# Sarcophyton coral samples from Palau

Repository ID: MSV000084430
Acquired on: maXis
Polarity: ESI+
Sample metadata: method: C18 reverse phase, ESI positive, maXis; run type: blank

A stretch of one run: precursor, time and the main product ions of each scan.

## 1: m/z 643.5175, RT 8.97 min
- Main peaks [over 20%]: 518.490; 500.480; 262.238; 501.483; 519.493; 280.251
- Other peaks [up to 20%]: 502.492; 520.500; 263.242; 264.253; 95.053; 281.257; 184.868; 625.505; 256.248; 245.212; 126.003

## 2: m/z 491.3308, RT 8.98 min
- Main peaks [over 20%]: 491.330
- Other peaks [up to 20%]: 379.201; 184.869; 90.943; 380.205; 284.801; 321.112; 242.830; 268.292; 489.393; 437.194; 209.056

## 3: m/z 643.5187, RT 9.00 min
- Main peaks [over 20%]: 500.480; 518.489; 262.238; 519.493; 501.483; 280.251
- Other peaks [up to 20%]: 263.240; 502.488; 520.503; 245.210; 281.250; 334.297; 625.516; 95.055; 184.867; 109.071

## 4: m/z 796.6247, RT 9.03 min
- Main peaks [over 20%]: 184.052; 796.625
- Other peaks [up to 20%]: 737.549; 146.957; 185.055; 738.552; 591.565

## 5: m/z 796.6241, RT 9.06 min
- Main peaks [over 20%]: 184.052
- Other peaks [up to 20%]: 796.623; 737.550; 146.957; 738.552; 185.053; 591.569

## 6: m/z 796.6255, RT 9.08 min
- Main peaks [over 20%]: 184.052; 796.623
- Other peaks [up to 20%]: 737.548; 146.957; 738.553; 185.055

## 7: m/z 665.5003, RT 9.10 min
- Main peaks [over 20%]: 147.989; 540.472; 558.484; 665.500; 622.032; 559.483; 541.480
- Other peaks [up to 20%]: 538.511; 184.868; 284.801; 129.980; 539.534; 325.193; 663.446; 457.793; 242.833; 560.494; 437.191

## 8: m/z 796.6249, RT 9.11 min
- Main peaks [over 20%]: 184.052; 796.623
- Other peaks [up to 20%]: 737.550; 738.552; 185.055; 146.957; 591.571; 613.554

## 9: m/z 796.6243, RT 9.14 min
- Main peaks [over 20%]: 184.052
- Other peaks [up to 20%]: 737.549; 796.623; 738.555; 146.957; 185.055; 591.567; 592.577

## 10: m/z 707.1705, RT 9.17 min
- Main peaks [over 20%]: 707.169
- Other peaks [up to 20%]: 284.801; 184.867; 301.045; 285.001; 285.803; 150.022; 200.934; 355.060; 313.262; 339.173; 607.390; 310.990; 585.511; 431.079; 197.053; 357.058; 123.055

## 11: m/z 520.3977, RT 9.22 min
- Main peaks [over 20%]: 250.127; 520.396; 278.126; 296.135
- Other peaks [up to 20%]: 251.131; 408.267; 184.868; 149.071; 232.117; 191.085; 190.103; 346.779; 517.358; 208.114; 348.168; 518.484; 163.089; 233.113

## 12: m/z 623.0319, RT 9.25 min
- Main peaks [over 20%]: 623.033; 540.004; 477.985; 558.015; 475.988
- Other peaks [up to 20%]: 393.963; 455.982; 415.966; 413.971; 331.943; 541.006; 351.951; 457.978; 353.946; 395.958; 289.929; 478.987; 125.964
